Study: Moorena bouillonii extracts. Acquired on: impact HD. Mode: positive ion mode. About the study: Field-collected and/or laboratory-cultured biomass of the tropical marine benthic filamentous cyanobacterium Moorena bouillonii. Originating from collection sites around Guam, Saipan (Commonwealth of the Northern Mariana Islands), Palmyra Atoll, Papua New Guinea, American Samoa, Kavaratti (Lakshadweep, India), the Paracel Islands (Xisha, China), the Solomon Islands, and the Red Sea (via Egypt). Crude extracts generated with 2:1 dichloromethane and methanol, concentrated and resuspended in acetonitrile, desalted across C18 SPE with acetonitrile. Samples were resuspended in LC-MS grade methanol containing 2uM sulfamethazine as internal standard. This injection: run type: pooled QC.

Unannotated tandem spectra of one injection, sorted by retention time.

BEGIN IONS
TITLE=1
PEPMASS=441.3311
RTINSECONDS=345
81.0385 155
93.0397 109
95.0553 214
107.0597 101
109.0733 201
119.0565 90
121.0754 141
123.0903 171
135.0926 153
137.1075 73
149.0719 94
149.1091 325
165.0695 999
166.0726 104
177.0702 111
191.0854 70
205.1071 130
231.1220 197
END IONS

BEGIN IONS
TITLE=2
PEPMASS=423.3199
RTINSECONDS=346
93.0398 146
95.0545 128
114.1004 352
121.0725 142
135.0924 217
137.1078 139
149.0737 104
149.1106 235
165.0696 999
166.0744 123
167.0483 126
177.0704 103
191.0869 178
203.0882 158
203.1258 111
205.1059 177
351.2148 101
366.3275 165
END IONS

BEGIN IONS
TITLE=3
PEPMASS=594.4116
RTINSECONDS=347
98.0305 33
107.0573 24
121.0380 43
152.0508 31
175.1260 24
194.1347 33
210.1276 24
224.1496 999
225.1505 98
230.1211 25
240.1519 34
284.9926 25
336.2050 33
481.3173 27
580.4178 24
591.5079 24
591.5637 97
592.5510 135
END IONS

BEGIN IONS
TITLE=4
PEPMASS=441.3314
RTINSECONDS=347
81.0376 147
95.0551 106
107.0573 127
109.0736 106
121.0759 134
123.0909 137
137.1082 113
149.0716 99
149.1091 398
165.0700 999
166.0738 145
177.0701 209
191.0889 141
205.1035 160
213.1110 97
216.0955 105
217.1056 111
231.1243 156
END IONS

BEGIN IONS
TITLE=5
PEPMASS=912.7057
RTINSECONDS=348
224.1510 11
262.1285 55
263.1307 9
366.1809 14
376.2032 36
377.2055 6
474.2903 7
479.2699 15
503.3062 35
504.3087 12
558.4444 8
616.3929 51
617.3965 21
672.5204 24
673.5190 6
799.6193 19
800.6199 7
912.7050 999
END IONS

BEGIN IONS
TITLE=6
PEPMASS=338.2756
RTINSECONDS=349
95.0569 9
98.0306 5
134.0716 251
135.0770 14
184.8667 6
210.1087 9
226.1440 6
256.2503 43
257.2542 13
266.1782 28
267.1851 55
268.1869 12
338.2752 999
END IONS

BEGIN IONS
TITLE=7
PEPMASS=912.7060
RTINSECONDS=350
224.1490 12
262.1284 65
263.1316 9
366.1804 10
376.2023 35
377.2050 7
479.2711 11
503.3062 34
504.3089 11
558.4469 10
616.3928 56
617.3979 19
672.5185 27
673.5270 10
757.5718 6
799.6204 17
800.6205 7
912.7053 999
END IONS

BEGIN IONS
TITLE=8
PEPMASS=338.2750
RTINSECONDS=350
134.0719 237
135.0753 23
256.2508 21
266.1770 35
267.1850 42
268.1903 8
282.2120 5
338.2754 999
END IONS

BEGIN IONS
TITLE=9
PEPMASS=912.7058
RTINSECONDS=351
224.1482 14
262.1275 65
263.1324 9
366.1838 12
376.2014 38
377.2338 8
479.2696 10
503.3063 37
504.3087 12
558.4472 13
616.3940 62
617.3986 19
672.5187 21
673.5214 9
757.5721 7
799.6182 23
800.6240 10
912.7053 999
END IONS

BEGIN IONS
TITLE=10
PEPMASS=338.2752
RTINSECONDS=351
134.0717 251
135.0749 27
266.1773 40
267.1847 55
268.1898 14
282.2097 6
338.2753 999
END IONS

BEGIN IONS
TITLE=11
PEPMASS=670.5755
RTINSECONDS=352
167.0464 8
248.1856 10
283.2520 27
284.2532 8
311.2845 37
312.2873 9
374.2594 313
375.2635 85
376.2684 11
580.3030 17
581.3079 10
632.4606 11
667.3132 8
668.3192 12
668.4417 7
668.5425 15
668.5925 12
670.5754 999
END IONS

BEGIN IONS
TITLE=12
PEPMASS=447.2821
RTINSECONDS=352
163.0917 23
187.0168 999
188.0211 117
205.0289 74
206.0295 16
445.3634 32
447.2818 129
END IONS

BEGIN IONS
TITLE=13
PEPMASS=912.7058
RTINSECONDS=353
224.1482 13
262.1279 68
263.1310 11
366.1804 13
376.2034 32
474.2941 8
479.2710 11
503.3070 40
504.3105 12
558.4440 9
616.3933 55
617.3972 19
672.5194 21
673.5213 13
757.5742 8
799.6288 15
800.6281 9
912.7053 999
END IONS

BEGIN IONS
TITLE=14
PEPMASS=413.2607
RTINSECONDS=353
135.0542 26
170.9850 112
188.9962 295
251.0751 25
301.1303 511
302.1346 97
411.3474 57
413.2612 999
END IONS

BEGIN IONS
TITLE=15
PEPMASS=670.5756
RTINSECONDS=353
167.0476 7
248.1805 8
283.2530 29
284.2554 7
311.2853 31
334.2310 7
374.2595 363
375.2635 92
376.2665 9
390.2560 6
413.2629 8
632.4639 11
633.4708 8
634.4647 9
668.4435 6
668.5812 12
668.6203 15
670.5754 999
END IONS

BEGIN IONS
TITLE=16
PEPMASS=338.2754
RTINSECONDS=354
83.0536 15
95.0560 12
97.0714 15
107.0570 12
109.0732 11
111.0524 13
121.0765 11
125.0700 11
128.0818 11
134.0717 249
135.0750 25
135.0903 17
149.1087 11
163.1259 11
266.1772 38
267.1833 42
268.1883 12
338.2753 999
END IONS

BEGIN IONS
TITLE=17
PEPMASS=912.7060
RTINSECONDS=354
224.1490 14
239.0732 8
262.1278 51
263.1306 10
366.1807 14
376.2027 34
377.2059 6
479.2679 9
503.3063 40
504.3109 12
558.4454 8
616.3927 53
617.3962 16
672.5162 22
673.5233 10
799.6218 19
800.6221 9
912.7053 999
END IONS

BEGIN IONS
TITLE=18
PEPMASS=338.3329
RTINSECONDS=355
83.0533 135
95.0559 97
97.0350 95
97.0711 100
100.0466 111
107.0566 81
111.0533 93
114.0640 133
121.0745 92
128.0815 72
134.0717 999
135.0763 93
135.0924 167
149.1089 112
163.1270 66
266.1779 148
267.1841 195
338.3320 104
END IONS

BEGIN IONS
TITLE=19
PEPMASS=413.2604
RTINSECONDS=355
170.9841 135
188.9971 412
301.1301 638
302.1345 145
319.1401 21
413.2600 999
END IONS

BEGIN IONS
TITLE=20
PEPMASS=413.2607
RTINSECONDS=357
105.0452 10
109.0737 9
119.0594 10
170.9847 77
171.9901 19
188.9967 202
190.0005 21
301.1298 607
302.1337 118
319.1469 10
413.2602 999
END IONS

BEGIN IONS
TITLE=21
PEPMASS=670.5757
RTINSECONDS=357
120.0170 5
167.0464 6
248.1844 9
283.2505 30
284.2577 8
311.2842 34
334.2263 7
374.2591 361
375.2622 81
376.2653 8
390.2572 9
413.2633 8
632.4611 13
633.4719 5
668.4423 9
668.5544 10
668.6232 12
670.5752 999
END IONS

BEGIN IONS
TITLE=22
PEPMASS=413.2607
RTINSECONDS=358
105.0400 15
119.0580 12
128.0465 11
133.0747 12
170.9846 105
188.9964 269
189.9985 21
191.0027 15
301.1294 592
302.1347 108
303.1294 14
410.3377 17
411.3349 18
413.2601 999
END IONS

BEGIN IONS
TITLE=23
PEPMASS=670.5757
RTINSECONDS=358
167.0471 13
248.1836 10
283.2510 29
284.2581 9
311.2840 27
312.2882 7
334.2282 6
374.2595 366
375.2639 90
376.2660 8
390.2527 10
413.2592 10
632.4660 15
634.4670 7
668.4412 7
668.6073 16
670.5757 999
END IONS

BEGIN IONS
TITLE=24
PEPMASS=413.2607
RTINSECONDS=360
103.0268 16
105.0415 11
109.0740 14
123.0895 11
170.9854 118
188.9967 222
223.0849 13
301.1298 650
302.1333 92
303.1326 24
319.1428 13
411.3369 12
413.2597 999
END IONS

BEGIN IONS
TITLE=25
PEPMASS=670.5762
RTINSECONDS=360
167.0455 13
248.1835 9
283.2509 23
311.2839 23
312.2859 7
334.2281 7
374.2596 335
375.2631 72
376.2664 9
390.2570 5
413.2641 8
632.4575 10
633.4716 5
634.4637 6
668.4426 6
668.5735 10
668.6183 12
670.5754 999
END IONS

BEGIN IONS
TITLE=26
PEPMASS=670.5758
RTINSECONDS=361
167.0487 10
248.1859 7
283.2499 22
311.2847 28
312.2873 5
334.2242 10
374.2597 370
375.2635 87
376.2642 10
390.2539 6
632.4612 10
633.4675 5
634.4655 7
668.4376 5
668.5801 11
670.5753 999
END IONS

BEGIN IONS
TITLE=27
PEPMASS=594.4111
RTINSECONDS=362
98.0285 13
100.0820 14
105.0428 19
121.0409 20
124.0585 14
152.0490 32
182.1001 29
210.1333 14
212.1095 18
222.1323 15
224.1483 999
225.1521 186
226.1521 25
240.1451 26
336.2028 22
472.4780 12
591.5634 64
592.5437 123
END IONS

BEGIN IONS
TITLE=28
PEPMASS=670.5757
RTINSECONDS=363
167.0466 13
248.1844 12
283.2519 27
311.2846 21
334.2223 6
374.2598 382
375.2629 94
376.2673 8
390.2546 7
632.4647 13
633.4644 7
634.4636 5
668.4623 5
668.5493 10
668.6181 12
670.5754 999
END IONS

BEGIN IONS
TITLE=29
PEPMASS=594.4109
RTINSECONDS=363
105.0419 22
156.1164 27
182.0980 12
194.1362 22
210.1329 18
212.1106 16
224.1481 999
225.1515 147
226.1594 12
240.1449 18
472.4788 16
481.3247 15
503.2456 25
504.2366 13
565.2743 11
591.5629 82
592.5485 102
594.4026 16
END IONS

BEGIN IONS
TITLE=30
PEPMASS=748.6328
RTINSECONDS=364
101.0447 21
156.1171 20
158.0947 18
226.2021 33
352.2760 27
509.4392 23
587.5050 33
628.6064 38
629.5544 84
630.5532 40
633.5128 19
706.5809 34
707.5919 21
709.3845 44
745.5344 19
745.6595 21
746.6797 383
748.6323 999
END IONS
